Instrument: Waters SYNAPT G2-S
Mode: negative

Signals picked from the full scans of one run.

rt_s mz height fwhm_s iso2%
798 133.029 1.8e2 8 -
798 225.053 1.4e2 7 -
799 280.974 2.3e3 4 -
799 296.948 1.3e3 5 -
799 200.987 7.8e2 14 -
799 306.920 5.6e2 5 -
799 599.320 5.2e2 4 -
799 547.016 2.1e2 7 -
800 180.973 2.0e3 7 -
800 595.291 2.0e3 5 -
800 433.237 5.2e2 12 -
800 124.051 1.9e2 19 -
800 499.178 1.8e2 9 -
801 793.401 6.9e2 5 -
802 146.961 1.8e3 6 -
802 288.936 9.9e2 5 -
802 190.928 8.0e2 5 -
803 342.941 3.6e2 8 -
805 212.983 3.9e2 10 -
805 242.943 2.5e2 9 -
805 218.981 1.9e2 9 -
806 164.927 4.1e2 13 -
807 525.033 4.7e2 8 -
808 310.872 2.8e2 10 -
810 121.029 3.8e2 8 -
810 166.924 2.0e2 7 -
811 199.996 1.9e3 8 -
811 321.043 7.6e2 6 -
811 207.994 3.5e2 6 -
811 173.997 2.2e2 7 -
811 313.060 1.6e2 22 -
812 160.842 6.2e2 6 -
812 162.839 5.5e2 6 -
812 296.614 3.1e2 8 -
812 164.835 2.8e2 5 -
812 160.018 2.8e2 8 -
813 186.856 6.6e2 6 -
813 184.877 3.0e2 5 -
813 178.050 1.6e2 24 -
814 310.858 3.7e2 15 -
814 184.964 3.5e2 15 -
814 188.854 2.9e2 14 -
814 358.914 2.6e2 12 -
814 175.958 2.5e2 12 -
814 422.981 2.4e2 8 -
814 182.897 2.2e2 5 -
814 136.909 1.9e2 16 -
815 411.979 1.0e3 19 -
815 180.923 6.4e2 9 -
815 182.921 5.5e2 18 -
815 337.860 3.0e2 3 -
815 180.899 2.9e2 14 -
815 352.856 2.9e2 3 -
815 343.917 2.7e2 9 -
815 270.831 2.2e2 7 -
815 340.857 2.0e2 9 -
815 171.958 1.8e2 21 -
816 194.905 8.3e2 16 -
816 150.915 7.3e2 17 -
816 276.896 5.4e2 13 -
816 228.955 5.4e2 12 -
816 466.817 3.8e2 7 -
816 303.862 2.5e2 9 -
816 157.931 2.0e2 13 -
817 102.948 1.4e3 14 -
817 320.886 1.2e3 15 -
817 340.836 8.0e2 13 -
817 148.900 2.1e2 19 -
817 278.855 2.1e2 11 -
817 292.868 2.0e2 7 -
817 344.814 2.0e2 5 -
817 472.774 1.9e2 5 -
818 146.938 1.8e3 15 -
818 326.843 6.1e2 17 -
818 262.859 5.3e2 12 -
818 482.788 4.1e2 9 -
818 166.910 3.5e2 11 -
818 408.822 2.9e2 15 -
818 294.831 2.8e2 11 -
818 476.780 2.8e2 6 -
818 304.910 2.5e2 12 -
818 554.721 2.2e2 6 -
818 296.829 2.2e2 9 -
818 374.886 1.9e2 7 -
818 187.941 1.9e2 13 -
818 484.789 1.6e2 7 -
818 388.872 1.5e2 11 -
819 228.979 8.7e2 22 -
819 338.859 3.4e2 11 -
819 218.867 3.0e2 9 -
819 334.864 2.6e2 11 -
819 408.789 2.0e2 14 -
819 196.921 1.9e2 16 -
819 150.899 1.8e2 25 -
819 486.765 1.8e2 6 -
819 153.894 1.5e2 11 -
820 336.859 1.6e3 11 -
820 342.815 1.3e3 13 -
820 298.825 5.6e2 15 -
820 240.911 4.0e2 15 -
